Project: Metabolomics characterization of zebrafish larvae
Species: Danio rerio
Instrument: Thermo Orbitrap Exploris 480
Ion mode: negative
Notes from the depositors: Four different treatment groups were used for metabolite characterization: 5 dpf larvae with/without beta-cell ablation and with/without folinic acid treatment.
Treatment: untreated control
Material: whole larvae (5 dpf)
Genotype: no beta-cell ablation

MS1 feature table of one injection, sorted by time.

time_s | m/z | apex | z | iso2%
202 | 99.009 | 3.1e5 | - | -
202 | 832.607 | 9.1e4 | - | -
203 | 280.031 | 2.0e5 | - | -
203 | 172.958 | 9.4e4 | - | -
203 | 173.082 | 6.5e4 | - | -
204 | 106.041 | 2.0e5 | - | -
204 | 352.013 | 1.2e5 | - | -
204 | 179.038 | 9.1e4 | - | -
204 | 105.038 | 7.5e4 | - | -
204 | 122.976 | 6.4e4 | - | -
204 | 395.047 | 5.6e4 | - | -
205 | 87.009 | 2.9e5 | - | -
205 | 298.042 | 1.0e5 | - | -
205 | 83.025 | 7.3e4 | - | -
205 | 829.607 | 1.7e5 | - | -
205 | 775.550 | 1.7e5 | - | -
205 | 421.081 | 9.0e4 | - | -
205 | 321.083 | 8.9e4 | - | -
206 | 137.044 | 7.4e4 | - | -
207 | 85.030 | 5.2e5 | - | -
207 | 864.569 | 9.8e4 | - | -
207 | 137.986 | 7.4e4 | - | -
207 | 627.350 | 6.0e4 | - | -
207 | 79.030 | 4.6e5 | - | -
207 | 199.025 | 3.0e5 | - | -
207 | 132.047 | 2.4e5 | - | -
207 | 311.296 | 2.4e5 | 1 | -
207 | 260.041 | 1.1e5 | - | -
207 | 790.551 | 6.5e4 | - | -
207 | 614.344 | 6.2e4 | - | -
209 | 99.009 | 5.8e5 | - | -
209 | 566.346 | 2.4e5 | 1 | -
209 | 626.346 | 1.8e5 | - | -
209 | 613.333 | 1.0e5 | - | -
209 | 438.104 | 8.2e4 | - | -
210 | 609.331 | 5.7e5 | 1 | 16
210 | 102.957 | 5.5e4 | - | -
211 | 155.866 | 9.1e4 | - | -
211 | 563.347 | 5.1e5 | 1 | -
211 | 153.869 | 1.5e5 | - | -
211 | 197.032 | 1.3e5 | - | -
212 | 92.928 | 3.7e5 | - | -
212 | 196.029 | 1.0e5 | - | -
212 | 470.130 | 9.1e4 | 1 | -
212 | 155.035 | 5.5e4 | - | -
213 | 191.020 | 5.9e5 | - | -
213 | 211.061 | 3.8e5 | - | -
213 | 580.362 | 1.4e5 | 1 | -
213 | 337.311 | 7.0e4 | - | -
213 | 248.096 | 5.5e4 | - | -
213 | 88.004 | 4.2e5 | - | -
213 | 789.548 | 2.5e5 | - | -
213 | 216.024 | 6.4e4 | - | -
213 | 252.105 | 5.9e4 | - | -
215 | 104.025 | 3.3e5 | - | -
215 | 221.030 | 1.6e5 | - | -
215 | 215.129 | 2.8e5 | - | -
215 | 315.075 | 9.3e4 | - | -
216 | 135.895 | 3.6e5 | - | -
216 | 129.019 | 2.6e5 | - | -
216 | 201.004 | 2.6e5 | - | -
216 | 117.019 | 1.3e5 | - | -
216 | 867.529 | 6.7e4 | - | -
216 | 302.066 | 6.1e4 | - | -
217 | 788.545 | 4.7e5 | - | -
217 | 88.004 | 3.7e5 | - | -
217 | 372.304 | 2.8e5 | - | -
217 | 137.892 | 1.4e5 | - | -
217 | 862.507 | 1.2e5 | - | -
217 | 514.307 | 6.3e4 | - | -
217 | 85.030 | 4.5e5 | 1 | -
217 | 220.986 | 4.4e5 | - | -
217 | 141.019 | 4.2e5 | - | -
217 | 256.988 | 3.1e5 | 1 | -
217 | 293.055 | 2.3e5 | - | -
217 | 169.834 | 1.9e5 | - | -
217 | 167.837 | 1.6e5 | - | -
217 | 377.084 | 1.6e5 | - | -
217 | 132.900 | 1.5e5 | - | -
217 | 95.014 | 8.4e4 | - | -
217 | 291.065 | 7.9e4 | - | -
217 | 371.105 | 7.2e4 | - | -
218 | 92.928 | 5.6e5 | - | -
218 | 94.925 | 3.8e5 | - | -
218 | 130.957 | 3.4e5 | - | -
218 | 95.025 | 2.9e5 | - | -
218 | 822.578 | 2.4e5 | 1 | 42
218 | 214.028 | 1.7e5 | - | -
218 | 218.970 | 1.6e5 | - | -
218 | 861.503 | 1.3e5 | - | -
218 | 526.293 | 9.0e4 | - | -
218 | 254.045 | 7.8e4 | - | -
218 | 462.299 | 5.7e4 | - | -
219 | 269.007 | 3.6e5 | 1 | 42
219 | 576.286 | 2.3e5 | - | -
219 | 222.983 | 1.7e5 | - | -
219 | 329.055 | 6.2e4 | - | -
219 | 121.016 | 5.5e4 | - | -
219 | 558.312 | 6.3e5 | 1 | -
219 | 268.023 | 1.2e5 | - | -
219 | 782.477 | 9.9e4 | 1 | -
219 | 295.052 | 6.9e4 | - | -
219 | 222.063 | 6.6e4 | - | -
220 | 524.278 | 5.8e5 | 1 | -
220 | 364.098 | 3.4e5 | 1 | -
220 | 126.965 | 3.0e5 | - | -
220 | 586.343 | 2.1e5 | - | -
220 | 80.975 | 1.8e5 | - | -
220 | 182.862 | 7.5e4 | - | -
220 | 863.507 | 6.0e4 | - | -
220 | 578.282 | 5.5e4 | - | -
221 | 79.030 | 4.4e5 | - | -
221 | 860.500 | 2.5e5 | - | -
221 | 582.334 | 1.2e5 | - | -
221 | 591.378 | 1.0e5 | - | -
221 | 100.934 | 9.9e4 | - | -
221 | 171.832 | 9.6e4 | - | -
221 | 144.923 | 8.1e4 | - | -
221 | 241.000 | 6.6e4 | - | -
221 | 379.081 | 6.1e4 | - | -
222 | 255.995 | 9.0e4 | - | -
222 | 192.023 | 5.9e4 | - | -
222 | 584.349 | 6.1e5 | 1 | -
222 | 117.027 | 5.6e5 | - | -
222 | 208.935 | 2.0e5 | - | -
222 | 374.301 | 1.1e5 | - | -
222 | 236.981 | 1.0e5 | - | -
222 | 577.290 | 8.3e4 | - | -
222 | 587.349 | 6.1e4 | - | -
223 | 363.105 | 1.9e5 | - | -
223 | 464.315 | 1.7e5 | 1 | -
223 | 194.906 | 1.5e5 | - | -
223 | 256.013 | 1.1e5 | - | -
223 | 568.362 | 1.0e5 | - | -
223 | 373.307 | 9.4e4 | - | -
223 | 250.997 | 8.1e4 | - | -
223 | 450.299 | 7.2e4 | - | -
223 | 825.580 | 6.0e4 | - | -
223 | 182.857 | 6.0e4 | - | -
223 | 220.098 | 5.5e4 | - | -
224 | 332.059 | 9.7e4 | - | -
224 | 582.377 | 7.0e4 | - | -
225 | 132.868 | 2.1e5 | - | -
225 | 277.060 | 8.8e4 | - | -
226 | 94.925 | 3.3e5 | - | -
226 | 565.362 | 3.2e5 | 1 | -
226 | 542.302 | 7.3e4 | - | -
226 | 175.001 | 1.3e5 | - | -
226 | 572.349 | 1.1e5 | 1 | -
227 | 544.318 | 4.5e5 | 1 | 43
228 | 540.331 | 1.8e5 | - | -
228 | 179.860 | 6.7e4 | - | -
228 | 492.346 | 6.0e4 | - | -
229 | 85.030 | 4.2e5 | - | -
229 | 554.345 | 2.3e5 | 1 | -
229 | 538.334 | 2.2e5 | - | -
229 | 185.004 | 1.7e5 | - | -
229 | 612.380 | 1.6e5 | 1 | 30
229 | 134.865 | 1.4e5 | - | -
229 | 279.004 | 6.0e4 | - | -
229 | 220.070 | 5.8e4 | - | -
230 | 183.007 | 4.0e5 | - | -
230 | 241.030 | 2.7e5 | - | -
230 | 158.939 | 2.6e5 | - | -
230 | 528.286 | 1.9e5 | 1 | -
230 | 588.261 | 7.6e4 | - | -
230 | 547.320 | 5.5e4 | - | -
230 | 217.028 | 7.1e4 | - | -
230 | 99.926 | 6.7e4 | - | -
230 | 498.990 | 6.3e4 | - | -
230 | 153.004 | 6.1e4 | - | -
230 | 541.332 | 5.6e4 | - | -
230 | 409.986 | 5.6e4 | - | -
231 | 70.946 | 2.0e5 | - | -
231 | 94.991 | 1.0e5 | - | -
231 | 836.009 | 8.2e4 | - | -
231 | 504.309 | 6.8e4 | - | -
232 | 140.976 | 2.2e5 | - | -
232 | 82.972 | 2.0e5 | - | -
232 | 142.973 | 1.7e5 | - | -
232 | 87.973 | 7.5e4 | - | -
232 | 144.970 | 6.9e4 | - | -
232 | 328.484 | 6.8e4 | - | -
232 | 783.672 | 5.9e4 | - | -
232 | 96.988 | 5.5e4 | - | -
232 | 80.975 | 3.7e5 | - | -
232 | 586.366 | 1.5e5 | 1 | 26
232 | 516.286 | 9.9e4 | - | -
232 | 220.971 | 9.7e4 | - | -
232 | 210.932 | 8.5e4 | - | -
232 | 163.040 | 7.4e4 | - | -
232 | 838.671 | 6.5e4 | - | -
232 | 812.501 | 5.9e4 | - | -
233 | 506.325 | 5.8e5 | 1 | -
233 | 809.495 | 3.9e5 | - | -
233 | 173.004 | 3.3e5 | - | -
233 | 190.055 | 3.0e5 | - | -
233 | 889.517 | 2.7e5 | - | -
233 | 358.017 | 2.6e5 | 1 | 10
233 | 221.081 | 1.4e5 | - | -
